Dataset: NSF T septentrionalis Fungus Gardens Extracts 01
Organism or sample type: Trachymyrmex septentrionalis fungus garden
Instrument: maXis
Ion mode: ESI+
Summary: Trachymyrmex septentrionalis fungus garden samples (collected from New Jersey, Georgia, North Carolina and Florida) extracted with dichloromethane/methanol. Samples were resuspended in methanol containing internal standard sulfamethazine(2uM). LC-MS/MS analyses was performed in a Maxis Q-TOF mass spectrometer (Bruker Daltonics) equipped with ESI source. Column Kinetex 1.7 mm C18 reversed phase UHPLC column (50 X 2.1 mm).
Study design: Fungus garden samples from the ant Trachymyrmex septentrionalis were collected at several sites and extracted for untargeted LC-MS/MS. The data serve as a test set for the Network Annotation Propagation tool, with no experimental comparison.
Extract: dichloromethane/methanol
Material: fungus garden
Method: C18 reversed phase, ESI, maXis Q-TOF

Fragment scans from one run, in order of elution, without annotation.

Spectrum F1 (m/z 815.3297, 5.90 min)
# mz, I
299.1243, 13
367.1265, 17
396.1703, 11
409.3033, 12
434.1516, 19
446.7605, 12
471.1761, 13
499.0273, 13
534.9524, 12
537.0182, 14
539.1984, 20
557.2344, 23
599.2239, 13
625.2424, 30
711.2775, 13
756.4139, 14
773.2161, 14
815.3286, 100

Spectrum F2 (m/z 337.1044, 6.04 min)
# mz, I
230.0940, 9
232.1382, 9
245.0980, 4
250.0524, 7
253.0573, 6
255.0883, 10
256.2607, 16
263.1360, 5
280.2583, 11
337.1032, 100

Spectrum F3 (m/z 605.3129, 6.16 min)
# mz, I
195.0811, 11
261.1473, 12
265.1599, 7
285.1170, 8
288.9506, 6
299.9801, 6
325.1406, 100
326.1441, 7
326.1647, 9
340.2254, 9
343.1612, 8
345.2251, 11
351.0452, 8
389.8780, 7
415.0159, 8
419.0698, 11
440.0942, 8
442.2228, 6

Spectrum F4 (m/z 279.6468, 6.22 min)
# mz, I
184.0727, 47
185.0795, 19
203.1749, 18
219.0551, 20
228.9729, 16
231.0876, 23
240.0984, 100
241.0976, 17
242.0371, 19
243.0926, 19
250.1089, 21
258.0394, 12
258.1063, 16
259.0594, 10

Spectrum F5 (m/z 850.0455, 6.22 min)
# mz, I
184.0780, 3
217.0822, 3
285.1331, 3
483.2545, 9
484.2537, 6
542.3219, 23
549.3660, 3
566.3209, 3
579.3161, 4
675.9844, 3
683.3615, 10
684.3651, 3
732.2651, 3
805.7615, 3
807.9999, 100
808.2397, 3
809.0079, 28
810.0002, 5

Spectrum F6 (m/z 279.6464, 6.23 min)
# mz, I
181.0249, 73
181.0546, 39
185.0807, 31
185.1053, 29
203.1071, 31
209.0891, 37
221.8994, 32
229.1033, 29
232.1953, 26
239.0939, 20
240.0985, 100
241.0994, 36
246.9932, 30
250.1046, 32
254.9902, 22
261.1511, 24
270.8501, 30
277.1087, 39

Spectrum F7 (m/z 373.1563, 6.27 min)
# mz, I
190.9042, 18
233.9753, 11
250.8882, 12
257.1732, 11
285.1809, 6
286.1401, 5
292.1794, 11
319.1193, 10
321.1213, 9
331.2242, 11
336.1469, 10
336.9850, 16
337.1316, 37
355.1462, 100
355.2094, 11
358.1656, 14
373.1521, 10

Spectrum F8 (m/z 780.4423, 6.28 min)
# mz, I
184.0687, 11
184.1792, 6
337.1998, 6
407.2360, 7
439.1396, 7
439.2180, 18
457.2329, 100
458.2396, 31
459.2443, 9
473.2005, 7
479.1331, 6
483.3169, 6
500.2746, 85
501.2778, 24
502.3100, 8
531.1337, 7
613.1705, 7
734.4467, 6

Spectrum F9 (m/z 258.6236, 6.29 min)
# mz, I
167.0802, 26
176.1032, 33
176.9611, 37
192.9727, 90
210.9640, 76
219.8748, 33
223.0957, 42
228.9742, 100
246.9909, 25
257.1035, 57

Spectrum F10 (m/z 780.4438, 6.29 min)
# mz, I
184.0738, 49
229.1918, 16
293.2029, 11
312.8346, 12
360.2542, 12
377.2917, 11
439.2128, 11
457.2299, 100
458.2343, 20
475.2340, 12
485.2907, 12
500.2715, 82
541.6975, 12
574.9303, 15
616.2651, 14
648.1251, 11
693.9799, 39
763.4026, 15

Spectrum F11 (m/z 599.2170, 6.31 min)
# mz, I
185.0822, 21
227.0912, 29
245.1036, 29
281.0738, 27
287.0797, 25
299.0785, 26
325.0528, 23
336.0948, 76
339.2873, 28
343.0730, 20
365.0875, 23
399.1125, 100
400.1097, 25
425.1122, 84
443.1213, 50
444.1220, 24
499.1644, 73
542.3246, 23

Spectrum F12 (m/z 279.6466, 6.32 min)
# mz, I
170.0171, 26
174.9473, 27
181.0287, 28
184.0705, 60
185.0739, 32
192.9584, 28
204.0745, 24
206.0878, 42
207.0509, 27
210.9670, 100
223.0968, 24
224.0991, 33
228.9813, 76
236.9885, 54
240.0981, 98
241.1028, 71
246.9940, 47
256.8690, 28

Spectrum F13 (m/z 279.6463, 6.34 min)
# mz, I
181.0261, 48
182.0297, 37
184.0738, 39
190.1196, 22
192.9584, 43
207.1124, 28
208.9967, 25
210.9672, 41
211.1011, 28
224.0974, 29
226.0145, 22
228.9768, 100
240.1047, 43
246.9932, 22
254.9950, 38
255.9914, 18
264.2690, 22
271.1434, 19

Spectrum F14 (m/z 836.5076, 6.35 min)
# mz, I
264.9554, 10
298.1606, 9
321.0789, 9
350.2368, 9
433.0757, 9
471.1162, 9
480.2604, 11
483.2466, 59
485.2490, 10
542.3217, 100
543.3251, 24
544.3326, 12
547.0790, 9
575.5029, 22
576.4979, 16
594.9915, 14
808.0088, 12
834.3782, 19

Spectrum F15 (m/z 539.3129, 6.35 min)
# mz, I
206.1254, 8
312.9479, 10
313.0439, 8
337.2749, 23
378.1349, 8
378.8401, 8
393.1782, 9
410.1376, 7
425.0048, 8
432.1982, 9
437.2003, 10
455.4573, 7
459.3277, 8
468.2143, 13
473.1959, 10
483.2462, 100
502.3261, 12
537.3101, 7

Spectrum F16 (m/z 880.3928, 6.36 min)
# mz, I
170.8589, 6
211.1543, 6
255.1954, 6
318.2281, 5
370.2022, 5
378.2457, 5
437.2061, 4
577.1353, 5
629.0428, 5
669.2551, 4
734.3689, 4
760.3428, 6
800.4243, 5
820.3627, 32
821.3728, 17
822.3589, 6
822.8543, 4
880.3926, 100

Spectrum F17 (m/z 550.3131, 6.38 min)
# mz, I
175.1442, 5
189.1196, 4
221.0364, 6
231.1876, 7
245.2212, 10
281.1514, 7
317.1707, 5
337.2744, 100
338.2778, 25
389.1381, 4
394.2966, 5
431.1857, 4
485.0029, 5
513.3406, 8
517.2919, 4
518.1518, 4
523.2324, 6
548.5001, 5

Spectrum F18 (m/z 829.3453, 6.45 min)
# mz, I
355.1007, 3
367.1370, 5
368.1546, 3
385.1446, 3
399.1797, 10
432.1794, 3
467.1901, 8
468.1942, 3
471.1834, 10
553.2228, 10
557.2215, 3
559.2512, 4
639.2631, 9
643.2623, 4
725.3054, 6
729.2938, 5
825.9609, 3
829.3474, 100

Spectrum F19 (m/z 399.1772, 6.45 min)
# mz, I
217.1477, 15
218.1776, 12
271.1858, 16
281.1020, 19
283.1943, 27
292.1898, 11
296.3033, 14
301.2054, 15
302.2053, 11
305.1318, 16
319.2121, 39
325.9001, 12
337.1946, 14
356.3079, 15
364.1995, 14
379.3203, 29
382.1591, 19
399.1793, 100

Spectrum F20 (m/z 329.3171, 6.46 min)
# mz, I
173.0978, 4
203.1034, 7
206.1152, 5
209.1186, 7
238.2121, 11
240.1357, 3
268.2616, 100
269.2667, 26
270.2805, 11
273.1636, 5
283.2877, 9
307.1033, 6
313.2071, 5

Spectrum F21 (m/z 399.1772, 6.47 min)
# mz, I
189.1405, 10
215.1736, 10
238.9030, 7
275.1864, 10
283.1904, 15
284.1654, 11
292.2036, 13
296.2914, 100
297.3111, 12
301.1908, 7
321.1449, 7
337.2014, 9
349.2254, 13
370.1264, 9
380.0309, 8
381.1608, 11
397.3126, 8
399.1809, 77

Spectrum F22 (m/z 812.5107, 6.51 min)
# mz, I
184.0775, 5
313.2736, 4
315.2698, 3
412.7393, 2
443.2047, 3
459.2459, 81
460.2492, 23
462.2540, 3
478.3179, 3
491.7261, 2
496.3416, 8
497.3440, 3
498.3493, 3
515.3306, 2
518.3214, 100
519.3282, 32
520.3306, 4
737.6650, 3

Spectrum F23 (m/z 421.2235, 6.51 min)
# mz, I
180.0551, 5
208.0052, 5
211.0228, 6
261.1002, 5
287.0496, 10
313.2088, 6
314.0675, 9
317.1683, 5
318.1583, 5
319.2168, 7
341.2656, 100
341.3315, 6
342.2690, 9
355.1340, 5
369.1643, 6
381.1645, 7
391.3310, 10
395.2859, 6

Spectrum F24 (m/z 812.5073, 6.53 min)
# mz, I
249.1658, 2
354.2596, 2
437.1862, 2
459.2480, 86
460.2516, 15
461.2600, 3
496.3397, 7
497.3425, 3
518.3207, 100
519.3253, 20
520.3275, 4

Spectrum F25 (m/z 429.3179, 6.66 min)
# mz, I
185.1026, 18
187.1481, 14
195.1152, 15
223.1429, 11
239.9023, 14
250.1800, 23
256.2049, 12
262.0653, 15
263.2272, 18
269.2062, 13
270.1982, 23
273.0568, 14
285.1898, 19
317.2074, 11
351.2862, 10
369.1679, 18
369.2345, 13
429.3208, 100

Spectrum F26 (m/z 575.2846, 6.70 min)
# mz, I
184.0747, 1
193.0629, 1
233.0829, 4
253.0972, 1
277.0983, 2
328.7934, 1
364.3143, 2
374.1515, 2
381.0949, 1
427.3162, 2
439.2507, 2
452.9657, 1
455.3285, 5
456.3399, 1
493.3730, 1
518.2769, 1
573.1714, 21
575.2827, 100

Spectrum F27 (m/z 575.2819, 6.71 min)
# mz, I
221.1301, 3
245.1595, 2
247.1487, 2
361.2333, 2
371.1952, 2
381.1100, 2
397.2741, 2
419.2092, 2
428.1909, 2
437.2238, 2
448.2838, 2
448.8034, 2
455.3340, 7
456.3473, 3
540.8269, 2
573.0974, 2
573.1693, 27
575.2836, 100

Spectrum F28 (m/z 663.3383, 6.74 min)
# mz, I
252.0658, 3
258.1543, 3
349.1791, 2
353.1836, 3
353.2358, 2
364.2805, 2
365.1412, 9
366.1385, 6
370.1885, 2
372.1627, 2
377.1629, 3
430.2708, 2
473.3336, 3
489.2332, 2
562.3940, 3
563.4067, 3
579.1006, 3
663.3358, 100

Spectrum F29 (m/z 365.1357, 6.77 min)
# mz, I
202.1666, 10
208.1383, 15
214.9009, 18
243.0922, 18
272.9113, 8
273.0917, 14
289.1854, 13
299.9810, 18
351.1870, 9
365.1376, 100

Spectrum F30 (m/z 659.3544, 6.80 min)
# mz, I
179.1293, 3
180.1744, 4
254.1532, 4
317.2135, 4
323.0791, 4
339.1874, 4
365.1348, 100
366.1379, 21
425.1892, 3
516.3022, 3
533.3358, 3
561.3936, 57
562.4005, 33
577.3575, 13
578.3647, 3
656.7370, 4
657.0723, 5
657.3196, 32
